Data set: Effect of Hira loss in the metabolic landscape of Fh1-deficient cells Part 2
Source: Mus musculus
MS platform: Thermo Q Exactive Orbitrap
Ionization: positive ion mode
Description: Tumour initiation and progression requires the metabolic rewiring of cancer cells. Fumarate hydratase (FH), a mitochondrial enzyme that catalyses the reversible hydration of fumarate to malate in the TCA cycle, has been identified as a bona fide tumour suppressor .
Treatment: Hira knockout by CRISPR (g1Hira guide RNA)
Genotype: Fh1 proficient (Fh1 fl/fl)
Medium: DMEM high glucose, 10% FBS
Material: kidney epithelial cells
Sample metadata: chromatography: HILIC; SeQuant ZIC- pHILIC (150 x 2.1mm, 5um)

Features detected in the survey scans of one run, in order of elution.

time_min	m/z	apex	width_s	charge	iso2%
17.96	594.802	2.4e5	14	-	-
17.96	780.835	2.3e5	8	-	-
17.96	885.294	2.3e5	7	2	-
17.96	528.855	2.2e5	9	-	-
17.96	771.784	2.1e5	14	-	-
17.96	168.957	1.9e5	14	-	-
17.96	248.931	1.8e5	10	-	-
17.96	236.933	1.1e5	6	-	-
17.96	793.765	1.0e5	6	-	-
17.98	157.084	6.2e5	21	-	-
17.98	185.115	6.2e5	17	-	-
17.98	865.285	2.9e5	6	-	-
17.98	813.775	2.8e5	12	-	-
17.98	310.207	2.4e5	8	-	-
17.98	559.856	2.3e5	8	-	-
17.98	104.008	2.2e5	18	-	-
17.98	235.017	2.2e5	10	-	-
17.98	250.949	2.2e5	11	-	-
17.98	831.813	2.2e5	11	-	-
17.98	697.322	1.0e5	12	-	-
17.98	84.963	9.4e4	10	-	-
18.00	168.952	3.2e5	15	-	-
18.00	603.820	3.1e5	12	-	-
18.00	186.957	2.2e5	15	-	-
18.03	296.051	1.9e5	9	-	-
18.03	663.847	1.6e5	15	-	-
18.03	686.331	1.5e5	11	-	-
18.03	253.962	1.2e5	12	-	-
18.05	128.930	1.6e5	8	-	-
18.05	213.110	1.4e5	28	-	-
18.05	259.151	1.4e5	6	-	-
18.07	215.125	6.3e5	28	-	-
18.07	84.911	1.8e5	8	-	-
18.07	243.120	1.1e5	14	-	-
18.07	129.052	1.0e5	9	-	-
18.07	180.964	9.3e4	9	-	-
18.09	98.984	6.5e5	15	-	-
18.09	440.838	6.0e5	6	-	-
18.09	462.820	5.1e5	6	-	-
18.09	648.821	2.9e5	8	-	-
18.09	568.784	2.7e5	6	-	-
18.09	502.812	2.3e5	6	-	-
18.09	330.877	2.1e5	5	-	-
18.09	546.802	2.0e5	6	-	-
18.09	692.785	1.9e5	5	-	-
18.09	630.785	1.6e5	6	-	-
18.09	173.078	1.3e5	11	-	-
18.11	396.848	9.3e5	8	-	-
18.11	418.856	8.4e5	8	-	-
18.11	224.912	6.6e5	8	-	-
18.11	480.857	5.2e5	8	-	-
18.11	542.857	5.1e5	8	-	-
18.11	502.838	4.6e5	8	-	-
18.11	564.839	4.3e5	6	-	-
18.11	228.007	3.5e5	9	-	-
18.11	586.821	2.9e5	6	-	-
18.11	670.803	2.7e5	8	-	-
18.11	524.821	2.6e5	6	-	-
18.11	732.803	2.5e5	6	-	-
18.11	626.839	1.9e5	6	-	-
18.11	816.785	1.5e5	6	-	-
18.11	608.802	1.5e5	6	-	-
18.11	710.821	1.3e5	5	-	-
18.11	358.853	1.1e5	5	-	-
18.11	127.075	1.1e5	38	-	-
18.13	268.902	9.5e5	8	-	-
18.13	396.874	6.5e5	8	-	-
18.13	228.910	5.3e5	9	-	-
18.13	686.777	1.5e5	5	-	-
18.13	336.871	1.3e5	6	-	-
18.13	748.777	1.3e5	5	-	-
18.13	374.892	1.0e5	8	-	-
18.13	642.813	1.0e5	6	-	-
18.15	372.830	6.7e5	8	-	-
18.15	412.848	4.2e5	6	-	-
18.15	558.831	4.0e5	5	-	-
18.15	412.822	3.6e5	6	-	-
18.15	434.830	3.3e5	6	-	-
18.15	496.831	3.0e5	6	-	-
18.15	580.812	2.7e5	5	-	-
18.15	518.812	2.5e5	5	-	-
18.15	456.812	2.2e5	5	-	-
18.15	478.794	2.2e5	6	-	-
18.15	664.795	1.9e5	5	-	-
18.15	352.846	1.6e5	6	-	-
18.17	350.848	1.0e6	6	-	-
18.17	328.866	7.3e5	8	-	-
18.17	284.876	3.9e5	8	-	-
18.17	308.856	2.9e5	6	-	-
18.17	80.954	2.8e5	11	-	-
18.17	574.805	2.8e5	6	-	-
18.17	428.797	2.4e5	6	-	-
18.17	450.804	2.3e5	8	-	-
18.17	596.786	2.3e5	5	-	-
18.17	494.768	2.1e5	5	-	-
18.17	512.805	2.0e5	8	-	-
18.17	112.112	1.9e5	108	-	-
18.17	534.786	1.5e5	8	-	-
18.17	472.786	1.2e5	6	-	-
18.17	330.864	9.8e4	5	-	-
18.19	322.832	1.0e6	9	-	-
18.19	202.892	6.8e5	8	-	-
18.19	98.984	6.4e5	8	-	-
18.19	366.822	6.4e5	9	-	-
18.19	244.884	4.0e5	9	-	-
18.19	428.822	3.7e5	9	-	-
18.19	388.803	3.7e5	8	-	-
18.19	404.777	2.3e5	11	-	-
18.19	324.830	2.1e5	9	-	-
18.19	368.820	1.6e5	6	-	-
18.19	164.898	1.6e5	9	-	-
18.19	612.760	1.5e5	8	-	-
18.19	240.886	1.5e5	9	-	-
18.19	122.945	1.3e5	8	-	-
18.19	488.760	1.2e5	8	-	-
18.19	696.742	1.1e5	8	-	-
18.19	180.904	1.1e5	10	-	-
18.19	510.742	1.1e5	6	-	-
18.19	550.760	9.7e4	10	-	-
18.21	260.857	6.4e5	10	-	-
18.21	344.840	5.3e5	9	-	-
18.21	338.806	5.3e5	9	-	-
18.21	444.796	3.8e5	10	-	-
18.21	528.778	2.1e5	9	-	-
18.21	466.778	1.8e5	9	-	-
18.21	606.752	1.7e5	10	-	-
18.21	590.779	1.7e5	10	-	-
18.21	262.856	1.6e5	9	-	-
18.21	384.793	1.5e5	9	-	-
18.21	346.838	1.3e5	8	-	-
18.21	444.771	1.2e5	9	-	-
18.21	300.850	1.1e5	8	-	-
18.21	712.716	9.9e4	17	-	-
18.24	218.866	5.5e5	9	-	-
18.24	382.796	5.3e5	10	-	-
18.24	300.811	4.8e5	9	-	-
18.24	360.814	3.6e5	9	-	-
18.24	245.115	2.5e5	15	-	-
18.24	398.770	2.3e5	10	-	-
18.24	354.780	2.2e5	9	-	-
18.24	138.919	2.2e5	11	-	-
18.24	460.770	2.0e5	10	-	-
18.24	180.871	2.0e5	10	-	-
18.24	544.753	1.5e5	10	-	-
18.24	420.751	1.4e5	9	-	-
18.24	340.804	1.4e5	9	-	-
18.24	628.734	1.3e5	15	-	-
18.24	278.830	1.2e5	10	-	-
18.24	482.752	1.2e5	11	-	-
18.24	446.794	1.2e5	8	-	-
18.24	728.689	1.1e5	10	-	-
18.26	96.928	9.2e5	11	-	-
18.26	364.964	5.7e5	19	-	-
18.26	232.842	4.8e5	10	-	-
18.26	276.831	3.9e5	9	-	-
18.26	314.787	3.4e5	9	-	-
18.26	376.788	1.6e5	9	-	-
18.26	234.840	1.4e5	9	-	-
18.26	362.812	1.3e5	9	-	-
18.26	316.785	1.3e5	8	-	-
18.28	325.177	5.9e5	18	1	10
18.28	332.162	1.4e5	24	-	-
18.28	644.708	1.2e5	9	-	-
18.30	243.981	6.8e5	17	-	-
18.30	366.961	5.5e5	19	-	-
18.30	198.923	2.8e5	19	-	-
18.30	441.188	2.1e5	30	1	-
18.30	421.173	2.0e5	32	-	-
18.30	368.958	2.0e5	19	-	-
18.30	231.099	1.4e5	15	-	-
18.34	277.095	4.3e5	25	-	-
18.34	288.007	1.1e5	20	-	-
18.36	203.223	4.3e5	129	-	-
18.36	232.040	4.1e5	25	-	-
18.43	98.984	7.3e5	13	-	-
18.49	372.830	1.7e5	15	-	-
18.49	434.830	9.6e4	16	-	-
18.49	268.902	9.4e4	27	-	-
18.51	98.984	8.3e5	10	-	-
18.51	290.884	4.2e5	25	-	-
18.51	496.830	1.0e5	19	-	-
18.53	250.892	6.4e5	27	-	-
18.53	334.874	2.2e5	24	-	-
18.53	103.131	1.6e5	214	-	-
18.53	396.848	1.2e5	25	-	-
18.53	412.822	1.1e5	19	-	-
18.53	418.856	1.1e5	11	-	-
18.57	312.892	1.1e5	24	-	-
18.59	356.856	1.6e5	24	-	-
18.59	242.878	1.5e5	37	-	-
18.62	88.076	6.4e5	41	-	-
18.64	212.081	1.1e5	20	-	-
18.66	114.066	5.1e5	67	-	-
18.66	252.928	9.4e4	27	-	-
18.68	282.871	1.1e5	25	-	-
18.68	109.076	9.6e4	121	-	-
18.70	79.021	1.1e6	5	-	-
18.70	202.886	1.1e5	37	-	-
18.72	98.984	8.8e5	10	-	-
18.72	180.904	1.9e5	47	-	-
